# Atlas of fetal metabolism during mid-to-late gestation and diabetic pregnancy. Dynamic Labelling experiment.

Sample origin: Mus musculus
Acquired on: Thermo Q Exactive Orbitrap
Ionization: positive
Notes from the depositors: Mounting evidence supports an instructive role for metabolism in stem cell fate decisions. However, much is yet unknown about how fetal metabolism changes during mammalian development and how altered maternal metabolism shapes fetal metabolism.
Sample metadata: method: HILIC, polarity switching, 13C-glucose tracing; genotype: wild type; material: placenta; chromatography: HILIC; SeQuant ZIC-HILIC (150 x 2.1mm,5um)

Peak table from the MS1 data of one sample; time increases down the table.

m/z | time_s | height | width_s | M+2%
254.1068 | 18 | 6.8e3 | 83 | -
197.1169 | 21 | 3.0e3 | 33 | -
315.2523 | 21 | 2.7e3 | 26 | -
112.1295 | 24 | 3.5e3 | 40 | -
283.2819 | 24 | 2.7e3 | 17 | -
284.1678 | 27 | 2.7e3 | 20 | -
349.9933 | 27 | 2.5e3 | 33 | -
112.0760 | 31 | 9.9e3 | 16 | -
322.9093 | 31 | 6.8e3 | 93 | -
278.9023 | 31 | 3.7e3 | 63 | -
202.1069 | 31 | 2.7e3 | 23 | -
292.0348 | 34 | 1.9e4 | 63 | -
112.1255 | 34 | 7.0e3 | 30 | -
426.8830 | 34 | 3.1e3 | 33 | -
155.0812 | 34 | 2.4e3 | 20 | -
460.0335 | 37 | 4.0e3 | 33 | -
249.1845 | 37 | 3.8e3 | 30 | -
113.1113 | 37 | 3.6e3 | 63 | -
505.1186 | 37 | 3.4e3 | 33 | -
388.2531 | 37 | 3.2e3 | 50 | -
181.0858 | 37 | 3.1e3 | 60 | -
259.1685 | 41 | 3.5e3 | 26 | -
115.9642 | 41 | 3.3e3 | 43 | -
382.0392 | 41 | 3.2e3 | 43 | -
223.1687 | 44 | 4.3e3 | 37 | -
195.1127 | 44 | 3.7e3 | 76 | -
228.0060 | 44 | 2.8e3 | 23 | -
277.1791 | 44 | 2.7e3 | 40 | -
95.0859 | 48 | 1.1e5 | 40 | -
112.0760 | 48 | 8.9e3 | 13 | -
112.1214 | 48 | 4.5e3 | 30 | -
145.9853 | 48 | 3.5e3 | 30 | -
446.1666 | 51 | 6.1e3 | 86 | -
537.0146 | 51 | 3.9e3 | 53 | -
310.3097 | 51 | 3.6e3 | 59 | -
170.0644 | 51 | 3.4e3 | 40 | -
391.9594 | 54 | 6.5e3 | 93 | -
627.1143 | 54 | 3.9e3 | 66 | -
370.0254 | 54 | 3.3e3 | 33 | -
241.2159 | 54 | 3.0e3 | 43 | -
